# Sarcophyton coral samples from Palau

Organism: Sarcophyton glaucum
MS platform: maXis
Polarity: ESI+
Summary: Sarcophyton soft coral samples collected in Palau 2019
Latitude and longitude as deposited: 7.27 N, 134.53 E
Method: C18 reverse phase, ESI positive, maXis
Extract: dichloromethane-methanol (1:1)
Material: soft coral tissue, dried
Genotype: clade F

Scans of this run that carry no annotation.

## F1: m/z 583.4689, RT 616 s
ProductMz|Intensity
323.187|3.7
324.189|4.1
325.202|10.8
326.205|2.1
327.217|7.5
328.223|1.6
329.198|3.8
580.442|13.4
581.453|38.2
583.468|100.0

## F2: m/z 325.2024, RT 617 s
ProductMz|Intensity
116.944|10.9
145.073|4.7
179.045|4.5
192.855|5.6
238.859|4.7
243.867|5.8
251.889|4.4
265.090|5.8
281.290|4.9
282.297|6.0
283.301|7.3
308.119|4.4
323.139|15.7
323.190|12.6
325.202|100.0

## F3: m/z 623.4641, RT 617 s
ProductMz|Intensity
305.174|16.9
339.183|60.0
340.184|9.3
341.199|17.8
343.213|18.7
365.200|70.1
366.203|16.9
393.962|16.7
413.971|13.8
415.965|8.9
455.982|12.5
475.987|16.3
477.985|35.4
540.004|82.2
558.016|24.8
561.427|23.9
621.450|66.0
623.465|100.0

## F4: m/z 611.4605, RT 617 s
ProductMz|Intensity
147.091|2.5
161.108|4.1
307.191|10.1
325.201|3.6
327.219|6.2
352.183|2.4
353.199|19.0
354.203|3.1
355.215|88.7
356.217|19.7
357.228|10.5
358.231|2.5
551.441|6.0
553.456|4.6
608.440|10.8
608.669|4.0
609.452|46.3
611.460|100.0

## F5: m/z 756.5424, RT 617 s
ProductMz|Intensity
184.052|2.2
246.132|1.9
256.119|1.8
274.127|3.8
302.125|2.9
320.138|11.5
498.317|1.8
501.311|1.9
584.392|7.9
644.420|5.0
645.417|3.3
696.518|10.2
697.516|4.1
698.528|1.9
752.540|4.5
753.545|21.8
754.556|8.3
756.541|100.0

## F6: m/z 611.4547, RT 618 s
ProductMz|Intensity
107.054|2.1
159.094|1.9
161.108|2.2
307.191|15.3
308.193|4.5
325.202|2.1
327.218|5.3
353.199|21.3
354.201|3.9
355.214|35.0
356.218|9.8
357.232|7.8
551.443|8.2
552.445|4.5
608.435|12.5
608.669|2.5
609.448|49.1
611.453|100.0

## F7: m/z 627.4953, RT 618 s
ProductMz|Intensity
323.283|3.5
325.200|3.8
339.183|2.6
340.184|2.8
341.198|10.3
343.214|25.8
344.217|4.9
345.229|2.0
357.224|2.8
369.199|2.7
371.209|4.5
558.488|2.0
565.454|4.2
566.464|2.7
624.038|2.8
624.469|15.6
625.480|75.8
627.495|100.0

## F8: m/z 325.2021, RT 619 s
ProductMz|Intensity
97.069|7.3
121.033|7.0
126.942|6.6
128.036|5.6
179.050|5.0
230.847|5.5
233.881|6.1
235.118|8.1
237.090|5.0
251.896|6.2
263.874|5.1
282.297|11.6
283.306|6.7
323.135|7.8
323.185|23.7
325.202|100.0

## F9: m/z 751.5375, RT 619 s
ProductMz|Intensity
184.051|1.3
313.260|1.6
320.137|3.4
392.283|1.3
495.288|8.5
496.291|1.6
497.306|14.7
498.310|4.8
499.303|1.5
581.450|1.9
584.393|1.9
611.446|2.5
612.444|4.7
613.452|2.0
696.522|2.3
748.543|2.4
749.558|11.5
751.537|100.0

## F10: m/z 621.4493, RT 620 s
ProductMz|Intensity
305.173|2.0
339.183|3.3
365.200|100.0
366.203|21.8
367.208|4.2
393.960|2.9
455.981|2.3
475.989|3.0
477.984|6.1
540.004|15.3
541.003|2.1
558.012|4.5
561.426|7.4
562.428|3.8
563.439|4.0
619.484|2.7
621.449|29.8

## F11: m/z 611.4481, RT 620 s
ProductMz|Intensity
105.039|1.4
121.073|1.6
307.191|7.9
308.194|2.0
325.202|2.6
327.217|8.0
328.223|2.2
353.199|14.9
354.201|3.0
355.213|26.4
356.218|6.1
357.229|8.0
551.438|3.4
608.471|19.9
608.672|3.0
609.447|61.9
609.675|1.8
611.455|100.0

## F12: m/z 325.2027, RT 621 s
ProductMz|Intensity
83.049|9.6
90.942|5.1
93.032|5.1
115.937|5.4
179.047|7.3
201.026|7.1
230.847|5.3
233.881|9.8
235.113|5.2
238.860|5.6
282.298|7.2
308.034|5.4
323.183|14.2
325.201|100.0

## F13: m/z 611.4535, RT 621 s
ProductMz|Intensity
107.056|1.6
123.089|1.6
307.191|8.4
308.194|2.1
323.186|1.8
324.191|1.6
325.203|3.5
327.219|7.8
353.199|12.9
354.201|4.0
355.214|32.1
356.219|8.2
357.227|5.0
359.211|1.6
551.444|2.0
608.473|27.6
609.448|41.3
611.457|100.0

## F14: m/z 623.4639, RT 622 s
ProductMz|Intensity
339.184|6.8
353.198|4.3
365.199|20.2
366.206|4.5
367.213|9.6
393.961|6.7
413.966|5.7
455.983|6.0
475.988|6.7
477.985|10.1
540.003|31.9
558.017|7.5
561.426|18.6
562.429|8.1
563.442|25.1
564.445|10.2
621.449|54.4
623.465|100.0

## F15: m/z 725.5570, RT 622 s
ProductMz|Intensity
104.076|1.0
331.248|0.9
337.262|1.4
469.309|36.1
470.314|7.9
471.317|2.2
593.512|2.4
594.521|1.1
661.548|1.1
662.545|1.5
663.556|1.0
685.436|1.0
686.441|0.9
722.549|3.0
723.559|2.2
725.557|100.0

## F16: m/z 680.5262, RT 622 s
ProductMz|Intensity
172.108|3.9
352.311|4.4
360.279|4.0
374.293|8.8
422.260|12.0
424.274|36.3
425.280|9.7
427.244|3.3
438.297|15.4
439.289|3.4
611.442|17.3
612.448|11.8
616.524|14.1
617.528|6.4
623.463|6.9
677.527|18.8
678.511|15.6
680.525|100.0

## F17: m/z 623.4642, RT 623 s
ProductMz|Intensity
307.191|5.6
323.185|4.1
341.199|3.9
353.199|18.3
354.205|5.0
365.201|8.7
367.214|6.3
393.966|4.6
455.981|5.1
477.984|8.2
540.004|22.2
558.017|6.2
561.427|21.0
562.430|8.1
563.441|27.1
564.444|12.1
621.449|63.2
623.465|100.0

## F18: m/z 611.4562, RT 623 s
ProductMz|Intensity
307.189|2.6
323.185|4.2
324.189|4.2
325.199|3.4
327.184|1.6
327.216|3.3
353.199|11.6
354.199|3.8
355.215|30.8
356.218|8.6
357.228|4.7
359.217|1.4
551.440|1.8
552.443|1.0
608.472|17.8
608.669|2.2
609.451|31.4
611.464|100.0

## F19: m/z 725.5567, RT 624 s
ProductMz|Intensity
337.261|2.1
352.312|0.8
416.312|1.3
422.299|1.2
469.310|34.9
470.313|8.5
471.313|1.6
593.510|2.4
594.517|1.1
685.433|1.3
722.557|2.2
723.547|2.0
725.556|100.0

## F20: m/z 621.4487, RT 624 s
ProductMz|Intensity
173.112|3.4
253.178|4.4
299.186|3.8
353.199|79.7
354.202|20.5
365.199|16.4
366.202|4.4
393.962|3.6
455.981|3.3
475.990|3.5
477.985|6.4
540.003|15.0
558.015|6.5
561.424|13.2
562.429|6.0
563.441|7.1
619.478|3.2
621.448|100.0

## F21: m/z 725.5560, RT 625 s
ProductMz|Intensity
337.259|1.8
352.310|1.1
416.314|0.9
469.309|32.8
470.313|8.1
471.314|1.7
593.511|2.3
594.517|1.4
685.439|1.0
722.558|2.4
723.548|1.8
725.557|100.0

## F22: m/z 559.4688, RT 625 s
ProductMz|Intensity
109.070|3.4
121.072|3.2
133.074|3.4
147.091|5.3
161.109|4.0
171.094|3.4
284.284|4.6
302.238|6.0
303.216|49.2
304.218|13.2
305.233|4.2
307.192|4.3
459.353|4.9
538.515|8.4
539.520|5.9
556.439|5.4
557.450|35.2
559.468|100.0

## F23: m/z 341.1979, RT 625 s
ProductMz|Intensity
105.035|3.3
109.070|6.2
129.043|4.7
131.058|3.6
159.094|6.0
209.057|3.5
339.186|20.0
341.198|100.0

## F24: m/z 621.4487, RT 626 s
ProductMz|Intensity
147.091|3.8
159.092|3.2
197.113|3.1
201.108|3.7
253.179|5.5
271.192|2.9
299.188|3.5
353.199|100.0
354.202|26.3
355.206|4.1
365.200|9.4
477.985|4.1
540.003|12.0
558.016|3.7
561.424|9.4
562.433|3.5
563.440|6.2
621.449|91.5

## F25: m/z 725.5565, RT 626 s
ProductMz|Intensity
337.261|2.0
469.309|34.4
470.312|8.3
471.315|1.6
593.513|2.2
594.513|0.9
665.510|0.9
722.562|1.4
723.566|1.1
725.556|100.0

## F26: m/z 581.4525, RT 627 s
ProductMz|Intensity
119.056|1.8
147.090|1.5
159.095|1.8
262.240|4.1
280.249|2.3
323.186|19.2
324.191|4.6
325.203|11.7
326.209|1.7
327.217|4.2
329.231|2.9
563.459|1.5
564.531|2.3
578.424|6.0
578.505|3.5
579.437|67.0
579.508|2.4
581.452|100.0

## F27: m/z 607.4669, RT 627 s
ProductMz|Intensity
105.039|2.8
133.075|2.4
145.075|2.1
147.091|2.9
159.091|2.3
197.109|2.1
307.191|2.7
323.186|8.4
324.191|2.3
327.221|3.7
351.184|17.4
352.187|5.3
353.199|35.7
354.203|8.3
355.214|14.3
604.465|2.4
605.455|11.2
607.469|100.0

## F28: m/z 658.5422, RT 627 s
ProductMz|Intensity
133.076|3.4
147.094|2.9
151.050|100.0
152.053|9.0
166.064|2.7
168.079|63.5
169.082|6.6
217.177|7.5
279.107|12.0
293.121|4.4
303.217|3.2
371.209|4.3
373.224|4.0
402.293|75.1
403.295|21.1
404.301|4.0
655.491|17.7
656.496|10.4

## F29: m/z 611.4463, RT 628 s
ProductMz|Intensity
119.058|0.5
133.074|0.6
149.071|0.6
307.192|1.7
308.195|0.7
325.205|0.7
327.217|1.9
353.199|6.8
354.201|1.4
355.215|3.9
356.220|1.0
357.231|17.3
358.233|3.0
608.473|6.4
609.451|8.3
611.445|100.0

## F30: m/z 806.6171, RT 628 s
ProductMz|Intensity
184.052|0.9
803.620|0.7
804.606|0.5
806.616|100.0

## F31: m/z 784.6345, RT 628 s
ProductMz|Intensity
247.224|4.3
259.227|18.7
260.230|4.4
276.254|100.0
277.257|20.8
294.266|11.2
328.310|19.2
406.361|4.4
424.373|13.7
425.376|4.5
586.554|33.6
587.558|14.9
588.567|9.6
589.575|4.2
604.567|18.2
605.569|10.0
766.622|11.9
767.627|6.6

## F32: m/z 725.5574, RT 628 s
ProductMz|Intensity
104.075|3.4
185.111|2.2
255.197|3.6
283.192|3.1
289.207|3.7
315.220|5.9
333.234|1.7
469.310|31.8
470.315|10.2
471.315|2.0
472.316|1.7
593.503|2.6
594.532|1.9
607.396|2.4
685.434|3.4
722.561|20.5
723.559|10.3
725.556|100.0

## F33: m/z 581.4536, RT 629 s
ProductMz|Intensity
323.187|5.3
325.202|7.3
326.209|1.3
579.437|54.2
581.452|100.0

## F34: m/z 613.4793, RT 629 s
ProductMz|Intensity
95.017|0.9
307.190|2.8
327.218|3.1
355.213|3.1
357.230|28.3
358.234|7.2
359.236|1.1
610.454|1.4
611.445|38.8
613.479|100.0

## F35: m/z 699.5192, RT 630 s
ProductMz|Intensity
283.193|2.4
289.203|2.7
315.221|4.4
355.215|97.1
356.217|22.3
357.223|2.5
639.497|100.0
640.500|47.1
641.504|10.5
696.536|4.0
697.531|2.4
699.520|51.2

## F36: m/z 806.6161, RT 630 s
ProductMz|Intensity
184.053|0.7
496.322|0.5
806.616|100.0

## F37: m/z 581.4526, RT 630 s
ProductMz|Intensity
323.187|4.5
325.202|15.0
326.207|2.4
327.214|1.6
578.425|2.0
579.437|73.3
581.452|100.0

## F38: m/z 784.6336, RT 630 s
ProductMz|Intensity
247.224|5.2
259.227|18.7
260.232|5.5
276.254|100.0
277.258|23.3
294.266|13.5
328.310|19.7
329.314|5.8
394.361|4.8
424.372|15.7
586.554|32.7
587.557|16.8
588.566|9.2
604.567|16.8
605.572|9.1
766.624|10.8
767.625|7.2
781.583|5.4

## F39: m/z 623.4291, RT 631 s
ProductMz|Intensity
339.181|1.4
341.198|1.2
367.179|52.5
368.183|11.7
369.186|1.7
385.191|2.1
393.963|1.5
455.982|1.4
475.990|1.9
477.987|2.7
540.005|9.0
558.015|2.3
561.426|3.1
562.427|1.4
563.441|1.9
565.458|1.3
621.449|9.1
623.429|100.0

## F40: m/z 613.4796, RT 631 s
ProductMz|Intensity
307.192|1.0
327.219|1.6
355.215|15.9
356.219|3.4
357.230|22.9
358.234|6.0
359.240|1.1
610.462|4.1
611.460|38.0
613.479|100.0

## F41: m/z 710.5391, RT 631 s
ProductMz|Intensity
454.291|52.7
455.295|14.3
456.292|3.7
707.545|1.6
708.551|1.2
710.539|100.0

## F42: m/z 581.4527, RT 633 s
ProductMz|Intensity
147.091|0.5
323.188|5.2
324.192|1.0
325.202|20.0
326.206|4.5
327.216|1.7
537.466|0.8
579.437|20.0
581.453|100.0

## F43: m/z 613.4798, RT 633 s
ProductMz|Intensity
327.218|1.0
353.198|6.3
354.201|8.1
355.213|10.0
356.221|2.6
357.231|23.6
358.234|4.4
359.237|1.1
610.452|29.5
611.461|49.2
613.480|100.0

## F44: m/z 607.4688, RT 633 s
ProductMz|Intensity
121.072|3.4
133.073|4.1
145.074|3.0
147.092|6.3
173.109|3.6
199.127|2.9
211.127|2.6
253.179|4.7
271.191|2.8
299.185|3.7
323.186|9.0
324.191|3.6
351.183|11.7
353.199|100.0
354.203|18.3
355.215|9.2
605.456|24.7
607.467|86.5

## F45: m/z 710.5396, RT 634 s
ProductMz|Intensity
147.092|1.9
186.129|2.9
353.204|1.7
422.259|8.3
423.264|18.0
454.291|64.4
455.295|16.0
456.287|5.1
495.264|2.8
551.331|5.5
641.519|1.8
651.525|1.8
663.451|2.3
664.463|2.1
706.536|3.4
707.543|59.2
708.549|29.0
710.539|100.0

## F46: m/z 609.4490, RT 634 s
ProductMz|Intensity
147.092|1.5
183.095|1.5
201.106|1.6
211.129|1.6
253.179|3.2
271.191|1.3
281.174|1.8
299.187|2.4
323.188|1.3
353.199|65.0
354.202|15.9
355.211|4.4
357.230|3.8
607.467|9.3
609.448|100.0

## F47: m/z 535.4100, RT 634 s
ProductMz|Intensity
95.018|6.6
252.253|11.2
256.246|3.2
264.253|100.0
265.256|10.3
282.266|17.3
283.269|3.1
307.192|8.5
308.193|3.3
520.510|2.6
535.409|48.8

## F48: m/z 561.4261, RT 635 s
ProductMz|Intensity
95.016|0.7
121.073|0.8
135.089|1.1
147.091|1.1
149.071|1.2
159.094|0.7
301.205|0.8
302.271|0.7
303.182|1.6
303.216|0.7
307.190|4.6
308.193|1.2
310.299|0.8
558.457|1.0
558.518|0.9
559.442|4.9
559.515|2.4
561.426|100.0

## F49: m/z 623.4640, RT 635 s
ProductMz|Intensity
339.184|4.3
341.199|2.2
365.200|2.3
367.176|2.5
367.215|2.3
393.963|3.6
413.970|1.8
415.965|1.9
455.981|2.8
475.989|3.1
477.985|6.7
540.005|13.7
558.013|4.7
560.501|2.0
563.436|2.5
565.454|1.7
621.449|8.5
623.465|100.0

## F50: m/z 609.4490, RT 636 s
ProductMz|Intensity
121.072|2.1
147.091|2.1
159.093|2.2
173.110|2.2
183.095|2.8
197.112|2.8
201.107|3.1
211.129|2.7
253.179|5.1
271.191|2.3
281.176|2.5
299.187|3.5
353.199|100.0
354.202|26.3
355.207|3.4
607.468|3.0
609.449|94.1

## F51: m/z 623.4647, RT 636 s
ProductMz|Intensity
331.944|1.3
339.183|3.4
351.948|1.0
367.181|1.2
367.214|1.6
393.963|1.9
413.969|1.7
415.968|1.3
455.988|1.1
475.989|2.0
477.985|3.4
540.004|9.4
541.006|1.0
558.013|2.9
563.442|1.7
565.448|1.2
621.449|4.7
623.464|100.0

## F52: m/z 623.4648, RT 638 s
ProductMz|Intensity
339.183|4.6
365.203|2.0
367.217|5.2
393.962|3.5
413.972|3.7
415.963|3.2
455.983|4.8
475.988|4.1
477.986|6.6
540.004|21.1
558.015|6.4
561.431|2.3
563.444|5.7
564.443|3.6
565.453|2.2
621.451|5.6
621.499|2.9
623.464|100.0

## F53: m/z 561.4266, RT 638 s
ProductMz|Intensity
95.016|2.0
107.056|1.3
149.070|2.2
161.071|1.5
163.126|1.3
196.074|6.0
227.159|1.3
277.199|1.5
302.273|1.3
305.236|1.4
307.192|9.9
325.200|1.3
558.460|5.4
558.525|1.3
559.388|3.1
559.464|5.7
559.516|6.7
561.426|100.0

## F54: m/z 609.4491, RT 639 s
ProductMz|Intensity
121.073|2.4
145.075|3.0
147.091|3.2
183.095|2.9
197.112|3.5
201.109|2.9
211.129|2.4
253.180|5.3
271.191|3.4
281.176|2.3
299.186|3.2
323.186|7.9
353.199|100.0
354.202|22.9
355.208|5.0
357.230|6.8
607.468|25.2
609.449|67.6

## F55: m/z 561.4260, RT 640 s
ProductMz|Intensity
93.037|1.4
95.017|2.8
121.072|1.4
131.059|1.1
149.070|1.7
161.072|1.2
187.128|1.1
196.073|5.5
217.142|1.0
277.200|1.7
307.191|13.7
308.193|3.7
325.197|1.3
558.452|3.4
559.383|2.9
559.465|6.5
559.514|5.8
561.426|100.0

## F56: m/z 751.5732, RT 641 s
ProductMz|Intensity
469.308|2.6
694.540|2.6
695.545|1.0
751.573|100.0

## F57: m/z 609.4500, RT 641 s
ProductMz|Intensity
147.092|2.7
173.110|3.3
183.093|3.4
186.127|3.9
197.113|2.9
201.108|3.3
253.178|4.0
299.186|2.8
323.187|10.9
325.204|2.7
327.219|3.4
353.199|100.0
354.202|21.9
355.212|9.9
357.230|7.7
606.458|6.4
607.469|65.1
609.450|93.0

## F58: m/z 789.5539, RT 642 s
ProductMz|Intensity
207.082|1.6
235.078|2.1
251.073|1.7
261.061|1.9
279.074|10.7
280.074|1.5
297.083|10.2
353.147|1.5
617.404|4.1
618.409|2.5
677.424|3.8
678.432|1.9
729.530|9.0
730.531|5.5
731.542|1.7
786.593|14.9
787.593|7.7
789.552|100.0

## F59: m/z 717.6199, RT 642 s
ProductMz|Intensity
90.004|2.2
108.017|24.5
334.299|3.8
352.311|100.0
353.314|22.6
354.317|2.1
398.300|8.4
416.312|90.9
417.315|27.2
418.312|6.5

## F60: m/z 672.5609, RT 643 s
ProductMz|Intensity
90.004|3.1
108.017|20.3
228.177|3.0
334.299|6.8
352.311|100.0
353.314|21.6
354.317|3.1
398.301|5.1
416.312|38.3
417.314|9.3
418.310|3.5
612.534|2.2

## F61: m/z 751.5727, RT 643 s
ProductMz|Intensity
438.291|1.6
469.309|2.6
470.313|0.8
597.452|1.0
630.545|1.5
694.541|10.5
695.545|4.3
696.548|2.0
709.515|0.6
748.560|1.0
748.627|0.6
749.537|1.1
749.574|1.0
751.573|100.0

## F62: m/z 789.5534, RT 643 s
ProductMz|Intensity
207.081|2.4
233.063|3.1
251.076|2.2
261.058|1.8
279.072|16.0
280.076|2.7
297.083|9.4
298.087|1.6
617.404|4.1
618.404|2.1
674.462|1.8
677.424|3.3
678.427|1.4
729.530|10.3
730.535|4.4
786.590|11.7
787.588|9.2
789.552|100.0

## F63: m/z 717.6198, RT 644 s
ProductMz|Intensity
90.003|3.4
108.017|22.2
334.302|3.1
352.311|100.0
353.314|23.4
354.318|3.1
398.300|7.5
399.304|2.9
416.312|86.2
417.316|24.9
418.313|6.7

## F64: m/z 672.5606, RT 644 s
ProductMz|Intensity
90.004|3.3
108.017|20.8
228.180|2.7
268.212|3.3
334.300|6.6
352.311|100.0
353.315|23.2
354.319|2.3
398.301|3.9
416.312|39.3
417.316|9.7
418.313|2.7
422.301|2.4
434.356|2.3
474.392|3.2
669.511|3.9
669.554|3.9
670.532|4.6

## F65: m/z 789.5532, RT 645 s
ProductMz|Intensity
189.071|1.7
233.066|4.9
251.075|3.7
261.059|3.7
279.071|23.3
280.075|3.0
297.084|18.1
298.088|2.3
353.151|2.9
617.399|4.0
675.470|1.8
677.428|4.3
678.441|2.1
729.538|9.4
730.533|5.1
786.588|9.4
787.597|6.4
789.553|100.0

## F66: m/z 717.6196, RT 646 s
ProductMz|Intensity
90.003|2.7
108.017|23.4
334.301|2.8
352.312|100.0
353.315|20.9
354.317|2.4
367.328|2.9
369.343|5.9
398.304|6.1
399.309|2.3
416.312|81.9
417.316|26.0
418.312|5.0
579.439|5.6
580.443|2.3
714.544|2.4
715.513|3.0
715.570|3.1

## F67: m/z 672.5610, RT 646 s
ProductMz|Intensity
90.004|3.3
108.017|22.7
196.113|3.8
228.178|9.1
268.213|6.2
334.300|5.7
352.311|100.0
353.315|23.8
398.304|2.8
416.312|38.9
417.314|11.9
434.357|13.0
435.356|3.0
474.388|2.7
604.525|3.8
606.542|4.1
669.538|8.8
670.541|10.5

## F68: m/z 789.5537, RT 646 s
ProductMz|Intensity
233.063|6.9
235.079|2.3
251.078|2.6
252.079|1.7
261.061|4.6
279.072|36.9
280.075|5.8
297.083|24.2
298.088|5.9
353.151|2.4
505.279|2.7
617.403|4.4
677.427|4.1
729.530|11.6
730.532|7.0
786.589|6.2
787.589|6.0
789.552|100.0

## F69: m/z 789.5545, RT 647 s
ProductMz|Intensity
205.065|1.6
233.064|5.9
251.074|6.2
261.059|3.6
279.072|30.5
280.077|6.1
297.083|20.9
298.090|2.1
353.150|2.9
617.401|2.7
677.426|3.6
678.429|3.0
729.532|9.9
730.537|4.3
786.594|5.1
787.593|6.6
787.687|1.9
789.552|100.0

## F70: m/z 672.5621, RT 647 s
ProductMz|Intensity
90.003|3.0
108.017|22.5
196.112|4.2
228.179|4.2
334.299|5.6
352.311|100.0
353.314|22.9
398.302|5.2
416.312|31.0
417.314|7.1
418.317|3.0
434.356|7.6
435.361|3.2
604.530|3.0
606.546|7.5
607.544|3.2
669.548|12.4
670.552|9.7

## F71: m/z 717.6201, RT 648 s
ProductMz|Intensity
90.004|4.3
108.018|17.8
147.091|7.4
259.222|4.6
334.301|5.9
352.311|100.0
353.314|22.6
367.325|4.6
369.342|22.3
398.300|9.9
416.312|81.0
417.316|26.7
418.315|4.8
438.290|4.4
611.499|7.3
714.573|8.4
715.547|12.7
717.621|6.3

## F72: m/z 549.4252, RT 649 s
ProductMz|Intensity
95.017|1.9
131.058|1.2
133.072|1.1
149.071|3.0
161.107|1.4
171.094|1.2
261.203|1.2
262.235|1.5
278.272|3.3
285.207|1.1
289.203|4.0
290.209|1.3
307.191|15.7
308.197|3.0
531.477|1.6
547.473|1.2
547.525|1.0
549.425|100.0

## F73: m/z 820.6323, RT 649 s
ProductMz|Intensity
753.550|0.7
817.601|1.1
818.616|0.9
820.632|100.0

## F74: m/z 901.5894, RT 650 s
ProductMz|Intensity
531.240|8.9
559.235|8.1
563.265|13.5
564.257|5.8
591.259|100.0
592.261|38.3
593.269|14.8
607.255|7.7
609.232|8.2
609.274|5.9
622.278|11.2
623.283|29.7
624.285|11.8
625.275|12.7
869.558|13.0
870.562|14.4
899.648|6.2
901.593|36.4
